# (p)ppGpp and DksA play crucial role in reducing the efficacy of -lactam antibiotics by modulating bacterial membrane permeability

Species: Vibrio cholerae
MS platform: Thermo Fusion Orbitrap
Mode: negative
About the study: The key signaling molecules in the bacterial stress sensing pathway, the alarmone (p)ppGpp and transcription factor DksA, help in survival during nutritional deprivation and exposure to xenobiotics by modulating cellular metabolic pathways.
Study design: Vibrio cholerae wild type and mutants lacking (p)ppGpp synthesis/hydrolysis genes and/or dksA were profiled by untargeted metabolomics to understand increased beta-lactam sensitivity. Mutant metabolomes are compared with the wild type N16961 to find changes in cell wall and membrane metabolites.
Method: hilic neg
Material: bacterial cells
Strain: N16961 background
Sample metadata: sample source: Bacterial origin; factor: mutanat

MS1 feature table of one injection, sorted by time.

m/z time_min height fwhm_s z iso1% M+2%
558.866 3.89 7.3e3 12 - - -
634.797 3.89 7.1e3 7 - - -
708.729 3.89 7.0e3 9 - - -
232.045 3.89 7.0e3 21 - - -
213.038 3.89 6.9e3 7 - - -
200.174 3.89 6.1e3 105 - - -
445.773 3.89 6.1e3 9 - - -
633.609 3.89 6.1e3 12 - - -
387.275 3.89 6.1e3 135 - - -
301.936 3.89 5.9e3 14 - - -
250.994 3.89 5.9e3 9 - - -
253.035 3.89 5.6e3 21 - - -
362.900 3.89 5.5e3 7 - - -
196.048 3.89 5.0e3 23 - - -
307.936 3.92 2.2e4 18 - - -
110.900 3.92 2.0e4 53 - - -
117.929 3.92 1.2e4 46 - - -
182.032 3.92 1.2e4 19 - - -
317.965 3.92 1.2e4 18 - - -
211.001 3.92 9.5e3 7 - - -
371.840 3.92 9.3e3 14 - - -
447.770 3.92 8.5e3 12 - - -
707.542 3.92 8.2e3 12 - - -
710.725 3.92 7.5e3 11 - - -
340.022 3.92 7.1e3 28 - - -
709.539 3.92 7.1e3 12 - - -
523.700 3.92 6.3e3 14 - - -
559.676 3.92 6.1e3 7 - - -
449.767 3.92 6.1e3 16 - - -
483.747 3.92 6.0e3 9 - - -
358.199 3.95 4.3e4 25 1 14 -
302.066 3.95 2.8e4 19 - - -
181.048 3.95 2.6e4 23 - - -
115.921 3.95 1.1e4 64 - - -
166.860 3.95 9.3e3 46 - - -
168.858 3.95 9.2e3 46 - - -
196.073 3.95 8.6e3 23 - - -
304.063 3.95 8.2e3 30 - - -
521.703 3.95 7.2e3 11 - - -
208.935 3.95 7.2e3 37 - - -
343.742 3.95 5.9e3 37 - - -
691.568 3.95 5.7e3 16 - - -
352.755 3.95 5.5e3 37 - - -
270.791 3.95 5.1e3 41 - - -
263.890 3.95 5.1e3 30 - - -
361.173 3.98 1.7e4 27 - - -
162.940 3.98 1.4e4 32 - - -
244.787 3.98 1.1e4 44 - - -
130.957 3.98 1.0e4 57 - - -
222.968 3.98 1.0e4 48 - - -
178.037 3.98 7.7e3 16 - - -
252.819 3.98 5.0e3 21 - - -
177.040 4.01 5.1e4 35 - - -
184.831 4.01 3.2e4 50 - - -
120.928 4.01 2.5e4 51 - - -
116.972 4.01 2.0e4 55 - - -
121.944 4.01 1.7e4 41 - - -
104.954 4.01 8.8e3 48 - - -
314.885 4.01 7.6e3 46 - - -
209.854 4.01 6.3e3 43 - - -
173.004 4.01 5.6e3 30 - - -
166.833 4.01 5.1e3 39 - - -
160.935 4.01 5.0e3 11 - - -
256.767 4.03 5.3e4 50 - - -
323.038 4.03 2.7e4 25 - - -
408.627 4.03 2.5e4 44 - - -
318.720 4.03 2.5e4 48 - - -
93.046 4.03 2.5e4 9 - - -
137.918 4.03 1.8e4 41 - - -
203.104 4.03 1.4e4 34 - - -
222.030 4.03 1.1e4 44 - - -
632.422 4.03 1.0e4 39 - - -
154.037 4.03 8.4e3 53 - - -
286.854 4.03 7.7e3 46 - - -
116.080 4.03 7.5e3 183 - - -
302.867 4.03 7.0e3 48 - - -
388.658 4.03 6.4e3 43 - - -
408.946 4.03 6.1e3 90 - - -
364.773 4.03 6.1e3 41 - - -
207.051 4.03 5.3e3 14 - - -
287.781 4.03 5.3e3 21 - - -
350.757 4.03 5.1e3 14 - - -
124.001 4.03 4.9e3 19 - - -
94.925 4.06 5.1e4 35 - - -
330.700 4.06 3.6e4 46 - - -
146.966 4.06 2.2e4 30 - - -
314.726 4.06 1.8e4 48 - - -
259.816 4.06 1.8e4 34 - - -
280.052 4.06 1.3e4 27 - - -
359.716 4.06 1.3e4 41 - - -
690.381 4.06 1.2e4 46 - - -
706.355 4.06 1.1e4 39 - - -
150.002 4.06 1.1e4 294 - - -
376.799 4.06 7.4e3 32 - - -
338.689 4.06 7.1e3 41 - - -
372.988 4.06 6.8e3 66 - - -
302.100 4.06 6.6e3 25 - - -
112.988 4.06 6.0e3 69 - - -
145.950 4.06 5.9e3 39 - - -
972.134 4.06 5.8e3 28 - - -
120.929 4.06 5.8e3 30 - - -
366.770 4.06 5.7e3 44 - - -
136.997 4.06 5.6e3 67 - - -
370.991 4.06 5.3e3 16 - - -
526.541 4.06 5.2e3 14 - - -
257.819 4.09 4.7e4 46 - - -
119.947 4.09 4.1e4 39 - - -
278.055 4.09 3.9e4 27 - - -
112.985 4.09 3.0e4 57 - - -
102.957 4.09 2.4e4 48 - - -
220.971 4.09 2.3e4 39 - - -
484.557 4.09 1.8e4 43 - - -
290.841 4.09 1.3e4 51 - - -
390.655 4.09 1.2e4 43 - - -
266.796 4.09 1.1e4 43 - - -
164.839 4.09 1.1e4 9 - - -
292.838 4.09 1.0e4 53 - - -
162.842 4.09 1.0e4 28 - - -
285.783 4.09 9.7e3 32 - - -
560.487 4.09 9.4e3 35 - - -
96.922 4.09 9.2e3 41 - - -
310.898 4.09 8.4e3 41 - - -
361.713 4.09 8.1e3 48 - - -
139.975 4.09 7.8e3 167 - - -
374.802 4.09 7.6e3 46 - - -
114.934 4.09 7.5e3 41 - - -
298.752 4.09 7.5e3 43 - - -
544.513 4.09 6.5e3 37 - - -
213.880 4.09 5.9e3 39 - - -
598.477 4.09 5.8e3 18 - - -
433.649 4.09 5.7e3 37 - - -
974.132 4.09 5.6e3 21 - - -
285.271 4.09 5.6e3 41 - - -
766.311 4.09 5.5e3 25 - - -
356.742 4.09 5.2e3 34 - - -
143.915 4.09 5.2e3 32 - - -
970.138 4.09 4.9e3 16 - - -
298.757 4.09 4.7e3 34 - - -
135.921 4.12 5.1e4 43 - - -
260.761 4.12 3.8e4 50 - - -
112.896 4.12 3.5e4 50 - - -
406.630 4.12 2.6e4 44 - - -
185.022 4.12 2.4e4 11 - - -
482.559 4.12 2.4e4 44 - - -
410.624 4.12 1.4e4 44 - - -
404.632 4.12 1.4e4 43 - - -
466.585 4.12 1.4e4 46 - - -
468.583 4.12 1.3e4 16 - - -
558.489 4.12 1.3e4 35 - - -
276.825 4.12 1.1e4 41 - - -
630.425 4.12 1.1e4 43 - - -
988.108 4.12 1.0e4 41 - - -
283.786 4.12 9.9e3 41 - - -
616.448 4.12 9.6e3 41 - - -
278.822 4.12 8.9e3 37 - - -
213.186 4.12 8.8e3 199 - - -
342.726 4.12 8.2e3 43 - - -
986.111 4.12 7.5e3 34 - - -
394.650 4.12 7.2e3 43 - - -
990.106 4.12 7.1e3 37 - - -
618.445 4.12 6.9e3 35 - - -
312.734 4.12 6.7e3 37 - - -
507.581 4.12 6.6e3 39 - - -
634.419 4.12 6.6e3 41 - - -
219.845 4.12 5.0e3 44 - - -
276.864 4.12 5.0e3 43 - - -
93.034 4.12 4.8e3 84 - - -
255.822 4.15 4.4e4 44 - - -
316.723 4.15 3.5e4 48 - - -
182.834 4.15 3.5e4 50 - - -
480.562 4.15 2.4e4 41 - - -
336.692 4.15 2.1e4 48 - - -
554.495 4.15 1.3e4 35 - - -
542.515 4.15 1.2e4 34 - - -
492.214 4.15 1.2e4 9 - - -
268.793 4.15 1.1e4 41 - - -
269.055 4.15 1.0e4 27 - - -
186.828 4.15 9.6e3 46 - - -
244.130 4.15 9.4e3 32 - - -
708.352 4.15 9.3e3 44 - - -
152.986 4.15 8.3e3 12 - - -
674.407 4.15 7.1e3 34 - - -
762.316 4.15 6.3e3 25 - - -
302.746 4.15 6.3e3 34 - - -
326.752 4.15 5.8e3 9 - - -
412.622 4.15 5.6e3 28 - - -
984.114 4.15 5.6e3 16 - - -
334.694 4.18 4.7e4 50 - - -
688.383 4.18 1.5e4 32 - - -
287.125 4.18 1.3e4 18 - - -
112.897 4.18 1.2e4 51 - - -
153.030 4.18 1.2e4 28 - - -
300.869 4.18 1.2e4 50 - - -
306.058 4.18 1.1e4 14 - - -
320.717 4.18 9.8e3 46 - - -
538.521 4.18 9.7e3 39 - - -
357.719 4.18 8.6e3 43 - - -
478.565 4.18 8.6e3 39 - - -
294.179 4.18 8.5e3 110 - - -
702.360 4.18 8.3e3 39 - - -
